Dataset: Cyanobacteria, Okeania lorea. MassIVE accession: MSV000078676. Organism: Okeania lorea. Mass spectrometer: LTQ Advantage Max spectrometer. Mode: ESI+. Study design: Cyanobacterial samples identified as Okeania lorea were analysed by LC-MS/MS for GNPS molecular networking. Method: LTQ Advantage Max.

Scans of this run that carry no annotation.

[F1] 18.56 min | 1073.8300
1040.612:100 785.682:40 1042.135:31 956.874:30 1054.293:22 724.476:20 945.403:20 1027.675:19 625.235:19 1039.320:18 994.372:14 753.652:13 989.078:12 1041.411:12

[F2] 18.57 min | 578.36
556.378:100 555.493:31 568.224:19 546.906:18 462.203:16 569.139:11 569.877:10 560.558:8 512.456:8 547.706:8 506.198:6 518.316:6 530.807:5 482.740:5

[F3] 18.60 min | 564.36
541.950:100 533.284:47 532.425:35 550.302:28 554.222:19 506.236:16 554.896:16 491.276:13 541.080:12 492.221:9 549.670:8 520.795:7 477.471:7 505.541:7

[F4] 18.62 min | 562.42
448.050:100 540.785:66 244.101:31 461.918:25 540.013:23 447.253:15 553.724:14 421.796:14 504.853:12 429.946:12 552.593:11 531.525:10 462.932:9 337.960:8

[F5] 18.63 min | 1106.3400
862.189:100 861.071:45 860.217:21 1061.726:7 1060.987:5 1006.379:5 445.069:5 1086.676:4 1023.395:4 1087.411:3 642.333:3 979.550:3 1077.535:3 843.665:3

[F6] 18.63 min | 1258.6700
1240.234:100 1181.459:79 1099.269:56 1004.746:55 550.840:53 1220.617:52 1114.262:44 1196.403:43 1130.001:41 963.252:41 646.834:41 1079.876:38 1168.684:37 578.227:37

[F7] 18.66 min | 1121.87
1078.505:100 877.166:83 1076.001:75 1077.876:54 1076.899:50 980.449:30 876.545:27 1102.029:27 990.445:26 1104.634:25 1058.370:24 1037.222:23 808.429:21 988.621:20

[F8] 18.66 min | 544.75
447.674:100 244.250:90 488.219:57 462.271:51 515.939:39 526.779:33 410.667:31 414.180:29 476.282:26 508.362:25 383.237:22 404.949:21 448.387:20 487.434:20

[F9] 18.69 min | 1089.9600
942.586:100 846.295:96 845.187:61 791.556:59 1045.216:53 989.963:48 770.630:45 1031.598:44 971.234:40 1061.470:37 888.236:34 752.739:31 860.197:28 742.861:27

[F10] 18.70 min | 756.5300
582.861:100 583.473:42 499.123:37 584.239:34 737.155:16 630.996:10 692.602:10 698.770:9 738.301:9 271.142:8 606.481:7 711.622:7 467.952:7 483.481:7

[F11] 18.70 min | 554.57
461.957:100 462.912:56 374.274:23 445.111:21 244.020:18 464.467:17 536.431:14 521.993:13 466.329:12 465.146:12 496.210:12 413.465:11 366.196:10 539.569:9

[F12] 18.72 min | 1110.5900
1066.405:100 1065.666:19 1082.443:16 1092.286:15 779.125:9 978.391:8 1048.213:7 1038.108:6 865.242:5 1064.405:5 1081.648:4 977.701:3 1080.400:3 934.192:3

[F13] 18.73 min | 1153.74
1108.480:100 1011.342:92 1105.921:34 1106.932:26 1109.726:23 1012.170:22 1135.452:20 1008.298:20 1081.509:20 1010.135:19 1128.418:15 754.488:15 1134.234:15 1124.210:14

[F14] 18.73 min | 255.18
204.942:100 149.074:58 108.994:16 95.052:13 121.093:8 135.046:8 163.170:4 81.021:4 239.971:4 122.976:3 93.050:3 203.157:3

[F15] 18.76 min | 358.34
340.284:100 106.062:9 343.265:3 344.344:2

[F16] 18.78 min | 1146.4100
1101.448:100 1102.545:30 1100.671:21 1127.324:16 1117.313:13 1083.328:7 1013.403:6 1118.379:6 1099.589:5 1128.497:5 1073.448:4 1012.526:4 766.314:4 1014.261:4

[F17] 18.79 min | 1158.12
1114.428:100 1113.543:39 1112.279:27 1130.401:16 1140.112:12 1026.390:8 1139.259:8 1129.584:7 1011.335:7 1012.192:6 981.225:6 1138.270:6 1086.784:5 1128.522:5

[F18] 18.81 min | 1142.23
1098.435:100 1097.543:55 1096.752:41 1114.292:32 1124.357:17 1123.365:15 1113.116:12 1009.309:7 1095.752:7 1010.201:6 1107.968:6 896.976:5 997.292:5 998.340:5

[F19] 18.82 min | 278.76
205.036:100 263.294:35 207.113:23 142.116:18 219.239:17 251.166:15 243.165:15 184.207:11 149.079:10 111.039:8 136.043:8 95.112:8 143.102:8 165.150:8

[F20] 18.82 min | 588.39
565.938:100 566.713:51 578.923:19 557.692:17 556.850:13 511.416:11 579.613:11 498.503:10 428.651:9 244.015:9 570.041:7 539.087:7 408.936:7 448.954:6

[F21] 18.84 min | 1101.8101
955.648:100 954.661:54 1083.033:41 1056.335:31 1073.206:25 1055.561:23 1072.242:22 967.998:20 1054.365:17 969.220:15 923.619:14 857.185:13 997.891:13 1001.284:13

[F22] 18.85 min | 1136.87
893.222:100 1092.379:26 994.560:24 995.459:17 892.299:10 993.695:8 1108.006:8 749.713:5 1074.773:5 1091.118:5 462.247:5 659.062:5 874.758:4 1004.055:4

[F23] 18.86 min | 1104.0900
956.144:100 956.748:94 957.510:63 859.146:34 860.052:32 1075.338:26 989.208:19 1060.706:16 958.917:12 1085.808:12 1058.867:11 877.312:11 1085.119:10 772.022:9

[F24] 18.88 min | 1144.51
1100.329:100 1116.302:14 1099.457:13 1126.301:12 1012.225:9 1082.270:6 765.062:5 1072.366:4 1098.320:4 899.362:4 901.250:3 1101.503:3 1011.121:3 1115.459:2

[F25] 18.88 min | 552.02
461.931:100 461.161:25 411.744:20 506.966:17 244.221:11 443.804:10 485.673:8 532.942:8 420.843:6 523.498:6 522.495:6 479.379:5 536.810:5 515.603:5

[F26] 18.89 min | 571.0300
461.944:100 462.960:89 549.055:50 463.991:31 244.016:30 430.459:23 445.065:17 461.146:16 443.949:16 464.942:15 245.129:10 446.189:9 513.465:9 561.944:9

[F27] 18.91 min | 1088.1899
1070.173:100 958.264:72 739.593:56 959.350:52 1059.012:45 852.473:41 908.234:41 727.407:35 496.190:32 941.371:31 835.046:30 769.803:30 1018.361:28 1054.052:27

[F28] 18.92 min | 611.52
567.289:100 537.287:31 538.171:30 565.282:25 566.646:16 551.207:9 579.192:6 564.631:4 493.230:3 536.589:3 494.403:2

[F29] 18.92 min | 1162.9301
1117.384:100 1118.397:25 1116.454:20 1143.443:15 1133.348:14 1099.443:7 1029.271:7 1134.429:5 1119.409:5 1089.699:4 1142.827:4 1028.179:4 782.261:3 781.089:3

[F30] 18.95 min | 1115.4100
1070.344:100 779.144:37 1095.976:36 1086.406:36 1097.077:33 982.310:30 1069.318:29 983.245:27 1071.630:25 780.417:24 1081.609:23 1016.071:21 1014.271:20 936.951:20

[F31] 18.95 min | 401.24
344.287:100 195.029:95 258.315:50 383.263:45 371.790:40 315.974:38 386.295:36 271.148:31 309.689:29 385.113:29 285.044:24 274.916:24 310.364:23 274.177:23

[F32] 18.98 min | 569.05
461.891:100 244.230:17 428.811:12 461.096:11 444.193:10 511.958:10 554.412:5 323.971:5 437.916:4 337.730:4 443.525:4 501.821:3 434.106:2 514.126:2

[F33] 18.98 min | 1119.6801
1074.604:100 1075.709:58 874.401:56 1101.200:53 986.080:42 832.111:41 894.142:37 857.352:37 1091.272:37 715.398:32 972.226:29 754.295:28 783.277:25 714.108:24

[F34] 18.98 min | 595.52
573.295:100 564.389:54 496.053:40 535.547:36 523.329:35 481.750:33 572.630:31 565.863:30 327.842:27 567.540:26 427.318:25 459.904:25 563.239:24 331.188:19

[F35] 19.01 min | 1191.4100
1146.166:100 1043.696:42 1162.465:25 985.130:24 1085.652:21 941.999:20 891.953:20 735.202:12 988.280:10 1145.305:9 1011.127:8 469.843:6 1127.143:4 700.128:3

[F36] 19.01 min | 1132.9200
1087.443:100 985.382:80 833.482:56 1088.394:36 1089.278:34 1113.439:30 581.322:29 1015.252:29 1014.054:26 832.737:23 1032.448:20 853.667:20 1102.840:19 785.370:16

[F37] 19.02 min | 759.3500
722.073:100 432.440:62 661.536:56 690.900:56 698.300:45 624.344:40 727.560:39 396.320:36 455.331:32 741.849:32 660.292:29 739.724:27 502.832:24 277.037:23

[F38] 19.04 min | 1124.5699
1080.439:100 1106.310:12 1079.651:10 1096.276:9 992.207:7 779.217:6 1062.286:6 981.235:5 1081.696:4 1052.388:4 937.340:4 881.033:3 1078.479:2 979.390:2

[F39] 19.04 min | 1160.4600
1115.374:100 1116.412:36 1141.358:17 1114.578:15 1131.489:10 1027.319:9 780.113:7 1130.841:6 1132.356:5 1087.428:5 1097.375:5 982.227:4 1098.298:4 1142.424:3

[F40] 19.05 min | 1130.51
1085.408:100 1111.163:24 1084.517:20 1086.471:16 1101.486:13 997.177:7 1067.422:6 783.334:6 1083.345:5 1057.451:5 984.908:5 1087.455:5 1112.573:4 1100.731:4

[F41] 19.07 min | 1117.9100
1072.508:100 982.267:45 876.947:36 955.401:34 1017.367:30 956.576:26 1097.911:25 1099.170:24 710.636:23 1057.520:22 838.645:21 1000.304:21 988.839:20 781.124:20

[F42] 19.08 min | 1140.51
896.105:100 1095.446:69 895.006:55 1096.368:44 1094.722:20 893.943:19 1121.256:17 1122.325:12 1111.693:10 1007.337:8 1077.267:7 877.914:5 1008.325:4 996.238:4

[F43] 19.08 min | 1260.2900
1113.321:100 1115.521:88 1232.763:31 1112.195:30 1159.553:26 1196.929:25 1101.542:25 1241.537:24 1128.359:23 1240.712:23 1123.394:23 1131.167:22 443.015:21 1001.455:21

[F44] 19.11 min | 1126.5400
1081.423:100 1082.426:37 1107.302:13 1080.543:12 1097.215:8 1108.399:8 1098.154:7 780.118:7 993.319:5 1063.433:5 1053.577:4 1026.146:3 982.412:3 1064.363:3

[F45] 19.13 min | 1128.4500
1083.338:100 1084.514:21 1082.413:15 1109.376:14 1099.347:12 995.193:8 1065.328:6 1055.198:5 782.327:4 1110.373:3 984.385:3 1100.301:3 983.612:3 781.046:3

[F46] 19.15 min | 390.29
376.157:100 375.189:40 373.059:23 388.394:17 372.107:16 308.736:11 284.090:10 364.295:9 215.895:6 129.924:5 356.232:5 371.164:5 287.043:4 380.718:4

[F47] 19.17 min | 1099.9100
953.728:100 968.115:73 1055.417:63 1072.309:56 1054.497:42 779.064:40 1081.344:37 1066.519:31 869.013:30 1071.368:29 1082.530:28 857.100:26 855.483:22 1000.461:21

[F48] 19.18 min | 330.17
312.036:100 296.219:7 316.393:5 286.357:4 314.861:2

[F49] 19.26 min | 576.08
462.014:100 443.973:25 518.801:19 244.019:17 463.038:14 461.250:14 435.789:10 566.337:8 511.126:7 511.757:5 554.254:5 423.307:5 331.126:5 408.753:5

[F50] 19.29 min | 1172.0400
1128.324:100 1154.380:17 1127.626:16 1144.211:15 1110.350:8 1040.402:7 793.232:7 951.219:6 1100.281:5 929.022:4 1126.068:4 995.781:4 1153.683:3 1113.510:3

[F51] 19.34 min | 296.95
279.093:100 255.895:92 209.144:79 161.107:67 215.933:65 221.176:64 254.166:58 241.127:39 228.856:33 269.257:32 216.769:20 276.753:19 226.741:16 135.090:11

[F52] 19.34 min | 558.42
461.349:100 461.967:70 539.752:65 485.197:47 503.023:46 354.324:39 530.252:36 418.901:32 535.480:26 538.792:24 240.081:23 501.566:19 534.028:19 531.414:17

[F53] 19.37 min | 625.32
607.188:100 606.426:25 579.175:22 547.191:19 581.297:11 589.066:11 340.339:5 556.810:5 566.116:5 578.552:4 575.168:4 546.389:3 565.214:3 311.162:3

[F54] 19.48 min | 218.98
201.183:100 217.250:70 163.114:69 161.065:56 145.010:52 177.146:50 191.054:44 148.869:37 105.036:32 134.875:30 204.114:29 147.038:27 119.102:21 177.922:16

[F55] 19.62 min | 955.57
828.371:100 809.207:31 827.614:13 682.181:5 808.173:3

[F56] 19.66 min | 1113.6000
967.362:100 967.963:62 1068.171:27 986.263:24 1069.227:18 966.667:12 985.367:8 969.120:7 1040.503:6 1094.016:6 1069.969:6 1081.402:6 767.529:4 949.568:4

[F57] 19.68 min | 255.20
205.034:100 149.118:77 109.040:26 204.111:18 94.955:15 135.155:10 121.096:8 122.964:5 227.222:3 247.749:3 107.029:3 237.166:2

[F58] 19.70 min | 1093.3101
849.534:100 1075.490:88 1013.077:72 945.752:71 1032.851:68 1049.426:61 540.747:56 1052.016:46 947.567:39 993.148:37 739.197:28 864.987:27 508.221:27 715.704:27

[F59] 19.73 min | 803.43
607.911:100 784.281:100 758.490:84 587.867:73 656.373:60 771.158:54 728.481:49 621.639:46 483.356:41 749.148:40 743.697:40 357.426:40 724.210:39 785.538:36

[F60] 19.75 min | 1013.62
886.533:100 885.834:25 867.373:19 866.755:9 740.614:8 885.191:6 739.911:3 865.841:2 981.232:2
